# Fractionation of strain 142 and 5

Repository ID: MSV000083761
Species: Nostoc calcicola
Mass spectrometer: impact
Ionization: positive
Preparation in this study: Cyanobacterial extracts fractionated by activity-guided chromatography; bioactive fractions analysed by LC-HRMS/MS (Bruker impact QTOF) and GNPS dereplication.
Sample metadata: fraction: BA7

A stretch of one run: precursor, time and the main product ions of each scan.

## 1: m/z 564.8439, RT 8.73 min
89.061;12
102.068;20
103.077;57
124.082;25
133.087;100
144.078;20
146.095;17
147.103;31
151.086;25
155.101;13
166.092;19
173.100;18
177.115;51
188.106;14

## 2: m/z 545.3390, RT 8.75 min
89.061;10
102.069;28
103.077;34
117.093;8
124.082;27
131.071;6
133.087;100
134.091;6
140.095;7
146.095;12
147.102;7
155.100;17
177.113;38
221.141;9

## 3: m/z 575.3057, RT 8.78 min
89.059;9
103.076;44
124.082;7
133.087;64
147.103;31
151.086;9
155.102;8
162.107;6
166.090;8
177.115;38
191.129;9
221.140;12
265.163;7
575.307;100

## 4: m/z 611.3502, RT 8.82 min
89.061;3
102.069;3
103.076;7
117.093;2
124.082;3
133.087;14
146.096;2
147.103;4
151.087;1
155.100;2
177.115;8
195.114;1
221.141;2
611.349;100

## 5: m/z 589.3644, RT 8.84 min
89.060;10
102.069;27
103.077;43
117.092;6
124.082;31
131.072;8
133.087;100
134.090;9
140.097;5
146.096;18
147.102;24
155.101;19
177.114;51
221.141;7

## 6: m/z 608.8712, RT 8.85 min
102.069;13
103.076;42
124.082;24
133.088;100
144.080;13
147.103;33
151.086;28
155.100;13
166.091;17
173.101;14
177.113;56
188.106;12
195.113;12
221.141;12

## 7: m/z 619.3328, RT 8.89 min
89.061;6
102.068;7
103.076;29
124.083;8
133.088;40
147.103;21
155.100;9
166.092;4
177.114;24
191.130;4
199.128;6
221.141;6
265.166;5
619.336;100

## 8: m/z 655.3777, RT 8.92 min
89.061;2
102.069;3
103.076;8
117.092;2
124.082;3
133.088;15
144.077;2
146.095;1
147.103;3
151.086;1
155.101;4
177.115;7
221.142;1
655.375;100

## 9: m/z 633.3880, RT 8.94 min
89.060;9
102.068;29
103.076;34
111.073;7
124.082;16
133.087;100
146.095;15
147.104;33
155.100;39
168.110;11
175.099;8
177.114;54
199.126;15
221.142;9

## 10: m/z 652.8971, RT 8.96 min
89.060;14
103.076;54
124.082;17
133.088;100
144.079;25
147.103;40
151.086;22
155.101;14
166.091;18
173.100;24
177.114;61
188.104;25
195.113;29
210.120;15

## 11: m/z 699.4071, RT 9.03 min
102.068;2
103.075;6
117.092;2
124.082;2
133.087;19
134.091;2
146.095;3
147.103;4
151.085;3
173.099;2
175.097;2
177.113;7
178.120;2
699.401;100

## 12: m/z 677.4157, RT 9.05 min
103.077;67
124.082;24
133.088;98
134.092;30
146.096;36
147.105;42
155.102;23
166.094;30
177.114;100
221.144;45
675.387;23

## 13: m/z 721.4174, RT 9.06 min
103.076;6
117.091;2
129.075;2
133.087;8
147.103;6
151.085;3
155.099;2
166.091;2
173.102;3
177.116;6
221.140;2
721.417;100

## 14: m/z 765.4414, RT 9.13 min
133.085;11
155.102;6
177.112;6
221.140;7
765.440;100

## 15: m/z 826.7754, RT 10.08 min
148.062;93
187.146;16
215.141;25
240.135;15
261.148;100
331.164;17
348.181;16
405.200;25
444.247;19
476.238;32
563.273;42
631.827;17
667.345;20
667.849;17

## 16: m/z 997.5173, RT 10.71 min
997.518;100

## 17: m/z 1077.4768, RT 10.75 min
997.515;100
998.522;47
999.533;10

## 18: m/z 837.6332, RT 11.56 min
112.113;100
180.080;41
194.094;36
222.089;46
234.089;30
238.103;43
251.080;35
258.057;42
377.206;65
401.159;38
429.157;40
472.164;48
508.127;39
729.211;32

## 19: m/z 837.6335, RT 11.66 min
112.113;100
180.080;56
194.095;33
208.072;38
222.090;52
238.105;37
251.078;36
258.057;54
377.205;55
401.162;32
429.157;34
472.163;41
508.131;26
729.210;28

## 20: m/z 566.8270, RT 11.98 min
101.072;100
186.089;30
212.105;24
252.100;14
269.128;42
297.256;20
335.140;15
359.733;30
396.326;16
416.754;12
424.322;14
452.271;13
507.361;60
508.360;20

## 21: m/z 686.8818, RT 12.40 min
145.051;51
163.061;100
230.098;49
239.240;30
306.672;71
307.174;29
313.277;64
315.677;58
403.792;25
412.797;23
425.788;58
426.291;31
434.795;42
630.349;24

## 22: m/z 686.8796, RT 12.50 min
145.051;49
163.062;100
230.098;45
239.238;27
306.673;56
307.173;27
313.277;62
315.679;70
316.180;25
403.792;26
425.788;57
426.289;36
434.792;55
435.298;26

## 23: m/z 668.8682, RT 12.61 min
145.051;48
163.062;100
230.098;32
237.224;29
298.675;89
299.177;31
311.261;43
394.788;30
395.290;14
407.777;14
416.783;55
417.285;33
552.353;13
614.352;16

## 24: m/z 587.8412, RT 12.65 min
145.051;44
163.061;53
186.107;42
217.197;42
230.099;72
235.208;60
277.181;40
298.674;100
299.175;35
309.246;75
393.781;49
496.324;49
552.350;46
570.363;92

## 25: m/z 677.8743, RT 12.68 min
97.029;18
127.039;20
145.051;61
163.061;100
186.109;20
230.098;63
239.239;36
306.671;46
307.175;17
313.276;44
403.791;21
416.782;26
425.788;25
426.292;17

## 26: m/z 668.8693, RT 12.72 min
145.051;48
163.062;100
230.098;31
237.223;29
298.674;99
299.177;37
299.678;16
311.261;50
394.788;41
395.288;16
416.783;65
417.284;37
417.786;17
614.352;16

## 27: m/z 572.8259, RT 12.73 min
101.072;100
129.067;12
186.089;26
198.089;38
252.101;17
269.129;32
323.274;16
335.141;11
365.731;15
366.233;8
422.753;12
450.339;11
533.377;37
534.380;16

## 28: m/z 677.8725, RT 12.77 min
145.051;56
163.062;100
230.098;45
239.240;38
298.168;18
306.673;40
313.276;39
403.795;27
404.294;14
416.784;27
417.287;19
425.788;27
426.291;17
612.337;16

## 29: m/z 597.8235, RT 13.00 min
101.072;100
129.068;12
186.089;31
198.089;16
212.105;33
252.100;12
269.127;40
326.148;10
335.140;11
397.186;10
533.375;10
569.352;34
570.357;13
571.351;13

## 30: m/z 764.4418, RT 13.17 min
231.151;16
332.201;15
451.275;18
479.269;37
603.355;13
607.366;100
608.372;33
633.345;40
634.350;16
651.356;13
736.447;48
737.456;19
746.440;17
764.440;98

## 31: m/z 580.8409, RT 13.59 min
101.072;100
129.067;11
186.090;28
195.078;12
198.089;14
212.106;25
252.101;14
269.127;35
325.288;18
352.165;11
373.750;20
424.358;11
535.391;58
536.393;17

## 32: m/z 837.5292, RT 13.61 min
247.148;5
405.221;3
518.306;7
631.387;9
635.394;15
636.401;7
661.378;10
662.384;4
679.390;3
764.483;6
774.460;4
792.474;100
793.476;46
794.483;11

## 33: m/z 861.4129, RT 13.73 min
133.087;5
177.112;4
861.419;100

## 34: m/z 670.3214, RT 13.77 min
163.062;7
230.100;8
313.277;6
331.189;8
343.126;7
344.111;41
345.118;100
346.126;22
347.118;11
362.122;11
363.129;20
364.133;6
635.307;5
653.314;5

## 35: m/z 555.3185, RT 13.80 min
102.068;3
133.086;4
273.150;4
553.307;3
555.319;100

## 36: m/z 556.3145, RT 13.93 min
133.089;94
267.161;87
307.188;93
345.121;100

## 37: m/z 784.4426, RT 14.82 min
117.092;19
124.084;7
133.086;14
146.097;12
166.092;6
175.132;5
177.114;17
199.125;5
683.358;49
684.362;23
784.441;100

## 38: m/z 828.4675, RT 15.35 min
117.092;15
124.083;4
133.087;7
155.102;3
168.109;3
175.136;9
177.114;11
188.105;3
210.118;3
221.139;3
233.180;4
828.468;100

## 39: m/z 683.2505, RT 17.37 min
102.068;5
117.092;16
124.082;8
133.087;20
135.082;22
155.100;6
166.091;6
173.097;6
175.135;7
177.114;13
184.044;5
228.071;44
362.146;100
363.150;21

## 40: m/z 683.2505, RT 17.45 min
102.068;6
117.092;17
124.082;6
133.087;20
135.082;23
146.095;6
155.101;7
173.098;6
175.134;8
177.115;12
184.045;7
228.071;39
362.146;100
363.150;18

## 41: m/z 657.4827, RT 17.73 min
89.061;11
102.069;27
117.093;73
124.083;34
133.087;100
144.078;17
146.095;20
155.101;35
166.092;16
175.135;29
177.114;50
199.128;17
221.140;22
233.178;12

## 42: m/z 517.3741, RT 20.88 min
102.068;7
117.092;7
124.082;7
133.087;10
155.099;4
177.115;6
188.107;2
517.375;100

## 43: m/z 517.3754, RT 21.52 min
102.068;20
111.075;7
117.092;16
124.081;9
131.072;6
133.088;29
144.078;5
146.094;12
155.102;10
166.091;6
175.134;7
177.114;12
349.189;5
517.377;100

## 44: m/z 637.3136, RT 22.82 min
102.069;14
117.092;28
124.082;9
133.088;31
144.079;7
146.095;11
155.102;13
175.135;8
177.114;15
188.105;6
525.184;12
581.248;100
582.252;29
637.313;83

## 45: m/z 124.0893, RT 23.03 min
106.066;2
107.060;3
107.074;3
109.065;2
122.097;19
124.089;100

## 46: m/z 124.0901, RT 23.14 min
107.073;5
108.070;3
121.092;3
122.097;15
124.089;100

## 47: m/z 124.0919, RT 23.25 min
106.065;5
107.074;3
108.071;4
122.097;20
124.089;100

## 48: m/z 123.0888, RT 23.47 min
106.066;64
107.073;53
121.090;100

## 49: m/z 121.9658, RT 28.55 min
106.067;100
107.073;72

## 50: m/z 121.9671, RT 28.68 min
106.067;98
107.074;100

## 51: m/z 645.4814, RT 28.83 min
158.967;3
642.789;6
643.119;11
643.461;15
643.799;5
645.479;100

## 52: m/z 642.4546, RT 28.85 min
133.088;1
640.228;1
640.425;5
640.629;3
640.827;5
640.937;17
642.455;100

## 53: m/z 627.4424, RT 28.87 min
133.087;1
158.966;2
226.953;2
325.143;1
393.136;1
447.294;1
624.974;1
625.240;1
625.425;4
625.618;9
625.747;1
625.820;9
625.919;1
627.445;100

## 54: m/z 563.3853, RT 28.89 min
90.977;11
158.966;100
190.905;5
226.954;81
325.146;11
561.357;7
561.404;11
563.382;40

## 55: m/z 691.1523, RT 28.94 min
675.647;2
675.852;3
676.051;2
677.463;2
678.452;3
678.649;2
681.448;2
688.468;2
688.720;8
688.969;25
689.122;3
689.220;22
689.470;15
691.154;100

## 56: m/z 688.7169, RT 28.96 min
669.952;2
670.210;4
670.461;2
670.708;2
675.448;3
675.648;6
675.851;5
676.050;4
676.257;2
686.452;2
686.615;2
686.783;2
687.058;10
688.719;100

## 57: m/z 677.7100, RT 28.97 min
663.444;3
663.643;5
663.845;5
664.044;4
664.442;2
666.640;3
666.847;4
667.045;3
675.449;4
675.648;12
675.849;17
676.049;15
676.145;60
677.712;100

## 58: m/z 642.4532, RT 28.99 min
628.618;1
628.823;2
629.016;3
629.216;2
631.424;2
631.620;2
631.825;1
632.583;1
640.230;4
640.426;14
640.628;14
640.827;13
640.936;27
642.455;100

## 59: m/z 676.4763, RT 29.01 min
649.431;3
659.205;4
660.842;4
661.039;6
661.242;4
663.441;5
663.645;9
663.844;9
664.043;6
664.258;5
664.440;7
664.603;4
674.453;6
676.478;100

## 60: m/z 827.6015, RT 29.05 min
794.786;2
795.036;2
802.893;2
803.229;4
803.561;3
803.894;2
809.044;2
809.295;3
809.548;3
809.794;2
810.051;1
813.138;1
813.544;1
827.605;100
